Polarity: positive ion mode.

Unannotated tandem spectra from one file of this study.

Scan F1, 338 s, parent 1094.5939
109.101, 999
81.070, 362
105.070, 196
133.101, 190
83.049, 166
107.085, 159
123.117, 122
79.054, 109
127.112, 101
85.065, 55

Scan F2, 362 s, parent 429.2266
197.096, 999
123.117, 401
215.747, 385
157.065, 146
225.091, 114

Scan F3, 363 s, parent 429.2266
215.752, 999
197.096, 846
123.117, 286
304.265, 216
211.209, 162
112.093, 153

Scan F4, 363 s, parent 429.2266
197.097, 999
220.056, 992
169.101, 867
91.966, 603
400.948, 586
301.814, 559
165.946, 497
